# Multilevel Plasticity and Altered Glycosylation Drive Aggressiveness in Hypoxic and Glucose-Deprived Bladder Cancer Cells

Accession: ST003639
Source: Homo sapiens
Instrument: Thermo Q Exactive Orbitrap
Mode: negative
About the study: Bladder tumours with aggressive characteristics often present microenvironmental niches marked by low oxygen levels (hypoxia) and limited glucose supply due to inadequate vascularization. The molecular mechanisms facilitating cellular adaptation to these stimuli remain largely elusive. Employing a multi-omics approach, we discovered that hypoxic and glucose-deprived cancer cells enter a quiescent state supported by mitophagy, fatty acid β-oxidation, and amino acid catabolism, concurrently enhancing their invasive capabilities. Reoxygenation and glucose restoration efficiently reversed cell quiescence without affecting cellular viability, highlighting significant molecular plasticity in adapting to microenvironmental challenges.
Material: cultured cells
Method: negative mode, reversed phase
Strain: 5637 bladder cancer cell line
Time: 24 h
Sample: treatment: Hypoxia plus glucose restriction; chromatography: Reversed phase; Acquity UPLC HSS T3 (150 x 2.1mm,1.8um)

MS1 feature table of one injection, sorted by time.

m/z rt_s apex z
478.7131 782 1.9e5 2
463.2148 782 1.1e5 -
248.8444 782 1.0e5 -
143.9271 782 5.4e4 -
764.5259 782 5.0e4 -
137.0348 782 4.9e4 -
188.9353 782 4.7e4 -
473.2840 784 5.3e5 1
246.8486 784 4.3e5 -
225.8658 784 4.0e5 -
504.7283 784 2.5e5 -
478.2063 784 1.3e5 -
116.9331 784 1.0e5 -
143.9468 784 8.7e4 -
516.7281 784 8.4e4 -
483.7228 784 7.4e4 -
214.8761 784 6.3e4 -
464.6966 784 6.1e4 -
182.9800 784 5.4e4 -
228.8579 785 1.2e5 -
369.8792 785 7.5e4 -
206.9888 785 5.3e4 -
143.9076 786 8.5e4 -
273.0212 786 6.4e4 -
366.9857 786 5.4e4 -
127.0004 786 4.9e4 -
143.9215 787 1.7e5 -
571.4713 787 6.6e4 -
229.9979 787 5.8e4 -
311.2964 787 5.6e4 -
144.1104 787 5.2e4 -
154.9650 787 4.7e4 -
186.9142 787 4.4e4 -
379.6791 789 8.1e4 -
112.9883 789 5.9e4 -
269.2493 789 4.8e4 -
148.9059 790 4.9e5 -
580.4967 790 1.1e5 -
372.9896 790 5.1e4 -
200.0326 790 4.4e4 -
570.4677 791 1.7e5 -
96.0193 791 1.2e5 -
502.7121 791 9.9e4 -
285.0089 791 5.2e4 -
116.0246 791 5.0e4 -
188.0212 791 4.8e4 -
866.5094 793 7.6e4 -
871.5369 793 4.9e4 -
158.9905 793 4.0e4 -
475.7339 794 1.0e5 2
133.0150 794 9.1e4 -
227.9740 794 4.5e4 -
194.8897 795 1.9e5 -
224.0602 795 1.2e5 -
766.5458 795 5.6e4 -
365.2378 795 5.5e4 -
764.5579 795 5.4e4 -
128.9314 797 9.0e4 -
849.6002 797 5.6e4 -
116.9235 797 4.8e4 -
297.2808 798 9.9e4 -
156.9913 798 7.6e4 -
200.9547 798 6.0e4 -
907.5387 798 5.5e4 -
119.0242 798 4.4e4 -
116.9331 799 1.0e5 -
182.9819 799 4.6e4 -
269.2495 801 4.1e4 -
172.0024 802 7.8e4 -
168.9889 802 5.7e4 -
169.0264 802 5.6e4 -
154.9650 802 5.4e4 -
152.9857 802 5.1e4 -
238.8345 802 4.6e4 -
173.0816 802 4.4e4 -
505.3343 803 1.2e5 -
303.2339 803 8.8e4 -
459.3284 803 5.7e4 -
98.3967 803 4.8e4 -
160.0147 803 3.8e4 -
522.3240 805 4.2e5 1
116.9331 805 1.0e5 -
144.9970 805 5.8e4 -
509.3285 805 5.3e4 -
124.0337 805 5.1e4 -
248.9608 805 4.7e4 -
134.8898 805 4.6e4 -
116.9239 805 4.4e4 -
188.9354 805 3.7e4 -
495.3051 806 6.7e4 -
151.0142 806 5.3e4 -
93.0196 806 4.4e4 -
248.9684 807 8.9e4 -
146.0042 807 7.9e4 -
793.5047 807 4.8e4 -
136.9415 807 4.8e4 -
133.0149 809 8.8e4 -
135.0443 809 7.2e4 -
172.1421 809 4.1e4 -
599.3225 811 9.1e4 -
199.1703 811 5.4e4 -
134.0352 811 5.3e4 -
489.2794 811 4.8e4 -
179.0319 813 3.2e5 -
187.0974 813 4.8e4 -
797.5532 813 4.2e4 -
98.3967 814 5.2e4 -
807.5887 814 4.8e4 -
147.9623 814 4.6e4 -
307.1560 814 4.3e4 -
180.0160 814 4.1e4 -
351.1857 814 3.9e4 -
282.0628 815 1.7e5 -
128.9960 815 1.6e5 -
827.5665 815 8.7e4 -
146.0196 815 4.8e4 -
212.9793 815 4.5e4 -
748.5701 815 4.0e4 -
328.9888 817 4.6e5 -
230.9867 817 5.5e4 -
169.0866 817 4.6e4 -
294.9830 817 4.5e4 -
597.4865 817 3.7e4 -
163.0256 818 4.8e4 -
133.0150 819 1.1e5 -
109.0146 819 8.6e4 -
349.2430 819 7.8e4 -
792.5323 819 6.0e4 -
816.5347 819 5.3e4 -
116.9236 819 4.5e4 -
112.9782 819 4.1e4 -
127.0393 819 4.0e4 -
188.9354 819 3.9e4 -
173.8287 821 4.9e4 -
269.2131 821 4.7e4 -
217.8491 821 3.7e4 -
116.9331 822 1.2e5 -
281.8166 822 4.8e4 -
179.8835 822 4.4e4 -
118.0088 822 4.1e4 -
202.0091 822 3.9e4 -
164.0209 823 3.9e5 -
127.9263 823 8.1e4 -
127.9957 823 7.8e4 -
142.0142 823 5.2e4 -
118.0228 825 4.1e4 -
144.9865 826 6.7e4 -
144.9968 826 5.3e4 -
208.0979 826 4.5e4 -
183.0421 826 4.5e4 -
459.3280 826 4.4e4 -
267.8139 826 4.2e4 -
134.8992 826 3.9e4 -
101.0010 827 8.8e4 -
146.0191 827 6.1e4 -
145.0011 827 6.0e4 -
303.2339 827 5.6e4 -
241.0728 827 5.4e4 -
348.8706 827 4.8e4 -
119.0242 827 4.7e4 -
351.1857 827 3.7e4 -
128.9960 829 1.7e5 -
269.8122 829 3.6e4 -
297.2443 829 3.4e4 -
112.9881 830 6.5e4 -
729.5408 830 4.2e4 -
150.0302 831 5.7e4 -
103.0391 831 4.1e4 -
344.9581 831 3.9e4 -
116.9333 833 1.5e5 -
116.9314 833 5.3e4 -
826.5640 834 1.5e5 -
843.5523 834 1.1e5 -
146.0162 834 6.8e4 -
248.5824 834 5.9e4 -
182.9968 834 4.4e4 -
511.3058 834 4.3e4 -
118.0196 834 4.1e4 -
374.9866 834 3.5e4 -
169.8769 835 4.5e5 -
165.0406 835 1.1e5 -
199.0137 835 7.9e4 -
169.0867 835 5.2e4 -
143.9272 835 4.8e4 -
94.9798 837 1.5e5 -
133.0149 837 9.0e4 -
871.5367 837 5.8e4 -
106.0401 837 4.0e4 -
180.0160 837 3.8e4 -
248.0806 838 2.1e5 -
853.5822 838 7.7e4 -
249.9710 838 3.7e4 -
145.0500 839 6.4e4 -
144.1104 839 5.2e4 -
146.0352 839 3.8e4 -
135.0305 841 4.3e5 -
848.5883 841 5.3e4 -
183.0422 841 5.0e4 -
168.9889 841 4.4e4 -
110.0068 841 4.2e4 -
152.9858 841 3.7e4 -
174.0016 843 4.4e4 -
116.9334 845 1.4e5 -
144.9818 845 7.3e4 -
135.0444 845 7.2e4 -
212.0930 845 6.3e4 -
372.9895 845 6.0e4 -
144.9972 845 5.7e4 -
112.9782 845 5.2e4 -
110.9748 845 4.5e4 -
258.8348 845 4.5e4 -
118.0086 845 4.5e4 -
112.9904 845 4.4e4 -
148.0256 846 4.2e4 -
360.9714 846 4.1e4 -
621.4393 847 9.9e4 -
183.0041 847 5.4e4 -
507.7061 847 4.7e4 -
159.9146 847 4.6e4 -
136.8980 847 4.3e4 -
141.9138 847 3.8e4 -
702.5187 849 1.2e5 -
849.6004 849 6.6e4 -
793.5049 849 5.8e4 -
311.2965 849 5.4e4 -
109.0286 849 4.9e4 -
307.1561 849 4.8e4 -
281.8167 849 4.7e4 -
294.1837 849 4.2e4 -
156.9911 850 6.3e4 -
134.8855 850 5.2e4 -
146.9554 850 4.4e4 -
182.9748 850 4.3e4 -
116.9335 851 1.5e5 -
603.3264 851 5.7e4 -
131.0706 851 4.4e4 -
397.3337 853 9.6e4 -
117.0548 853 4.3e4 -
127.9264 854 8.6e4 -
134.9030 854 5.1e4 -
202.0090 854 3.8e4 -
546.4679 855 9.6e4 -
844.5545 855 7.2e4 -
116.9351 855 6.0e4 -
145.0013 855 6.0e4 -
111.9365 855 5.4e4 -
116.0246 855 5.2e4 -
772.5278 855 4.5e4 -
112.9908 857 5.1e4 -
129.0913 857 4.3e4 -
180.0161 857 4.2e4 -
112.9807 857 3.7e4 -
573.4868 858 3.6e5 1
556.4966 858 9.3e4 -
348.8706 858 5.1e4 -
460.7653 859 1.5e5 -
156.9910 859 7.4e4 -
136.9415 859 6.6e4 -
135.9530 859 5.1e4 -
821.5303 859 5.1e4 -
841.5044 859 4.8e4 -
133.0150 861 1.0e5 -
729.5404 861 4.5e4 -
806.5854 862 1.5e5 -
837.5443 862 4.7e4 -
101.9803 862 4.2e4 -
212.9793 862 3.9e4 -
819.5210 863 2.5e5 -
822.5733 863 2.5e5 1
852.5796 863 1.4e5 -
764.5261 863 7.7e4 -
845.5708 863 6.6e4 -
461.7629 863 6.0e4 -
492.7200 863 5.1e4 -
208.0979 863 4.8e4 -
294.1837 863 4.6e4 -
876.5097 863 4.5e4 -
842.5491 863 3.6e4 -
230.9867 865 4.2e4 -
741.5066 865 3.9e4 -
828.5794 866 1.2e5 -
156.9907 866 6.9e4 -
169.0867 866 5.7e4 -
136.8979 866 4.6e4 -
185.1545 866 4.4e4 -
307.1559 866 4.2e4 -
311.2966 867 3.0e5 1
119.0242 867 4.1e4 -
507.7061 867 4.0e4 -
201.8497 869 5.6e4 -
200.0326 869 4.6e4 -
174.0016 869 3.9e4 -
344.9581 869 3.9e4 -
194.8899 869 3.9e4 -
807.5885 870 6.3e4 -
346.8729 870 5.6e4 -
154.9420 870 5.4e4 -
144.9812 870 5.2e4 -
353.3436 870 4.7e4 -
112.9782 870 4.7e4 -
135.9356 870 3.9e4 -
182.9745 870 3.9e4 -
185.0577 870 3.9e4 -
176.8811 871 4.4e4 -
118.0083 871 4.4e4 -
294.9830 871 4.3e4 -
141.9136 871 3.6e4 -
128.9961 873 2.0e5 -
156.0296 873 1.0e5 -
871.5783 873 3.7e4 -
337.3124 874 4.0e5 1
820.5242 874 1.3e5 -
285.0090 874 4.4e4 -
103.0391 874 4.3e4 -
303.2339 875 2.2e5 -
741.5065 875 4.3e4 -
153.8680 877 4.7e4 -
166.0505 877 3.8e4 -
187.0134 878 5.2e5 -
103.0027 878 6.6e4 -
267.8139 878 6.1e4 -
202.0091 878 4.7e4 -
133.0149 879 1.1e5 -
145.0864 879 5.9e4 -
199.1703 879 5.6e4 -
173.0816 879 5.1e4 -
313.0795 879 5.1e4 -
188.0212 879 5.0e4 -
796.5528 881 1.2e5 -
829.5816 881 6.8e4 -
876.5104 881 4.6e4 -
821.5315 882 5.9e4 -
188.9354 882 4.5e4 -
117.9242 882 4.0e4 -
152.9858 882 3.9e4 -
146.0571 882 3.8e4 -
116.9333 883 1.6e5 -
146.0162 883 6.9e4 -
187.0974 883 5.8e4 -
99.0078 883 4.7e4 -
134.8993 883 4.2e4 -
168.9889 883 3.8e4 -
258.8101 883 3.7e4 -
751.5348 885 1.8e5 -
728.5348 885 1.3e5 1
740.5019 885 8.9e4 -
377.2742 885 8.1e4 -
854.5939 885 6.7e4 -
125.0236 885 5.7e4 -
194.9058 885 4.5e4 -
112.9788 885 4.4e4 -
110.9748 885 4.0e4 -
805.5825 886 5.0e5 -
701.5150 886 2.5e5 -
869.5644 886 1.2e5 1
142.0140 886 6.2e4 -
446.7493 886 6.1e4 -
433.7413 886 4.8e4 -
507.7060 886 4.6e4 -
356.9766 886 4.4e4 -
834.5262 886 4.2e4 -
795.5538 889 2.1e5 -
84.0080 889 1.1e5 -
268.0060 889 9.0e4 -
752.5380 889 7.6e4 -
837.5451 889 5.2e4 -
433.3469 889 4.4e4 -
762.5682 889 3.9e4 -
797.5380 889 3.9e4 -
750.5320 890 3.6e5 -
767.5211 890 2.3e5 1
831.5984 890 1.1e5 -
477.7044 890 9.3e4 -
699.5010 890 9.1e4 -
673.4836 890 7.9e4 -
461.2672 890 7.7e4 -
116.9233 890 4.9e4 -
144.9855 890 4.2e4 -
112.9907 890 3.9e4 -
116.9612 890 3.7e4 -
303.2339 891 1.0e5 -
133.0514 891 6.6e4 -
146.0040 893 7.1e4 -
133.0148 894 8.2e4 -
146.0199 894 8.2e4 -
145.0011 894 5.1e4 -
599.5026 895 4.4e4 -
134.8994 895 3.5e4 -
896.5886 897 8.5e4 1
906.6204 898 1.5e5 1
131.0230 898 4.7e4 -
923.6103 899 8.1e4 -
156.9913 899 7.3e4 -
131.0706 899 4.3e4 -
778.5624 901 2.0e5 -
133.0148 901 1.0e5 -
146.0161 901 6.0e4 -
116.9332 902 1.7e5 -
749.5160 902 5.8e4 -
166.0507 902 3.9e4 -
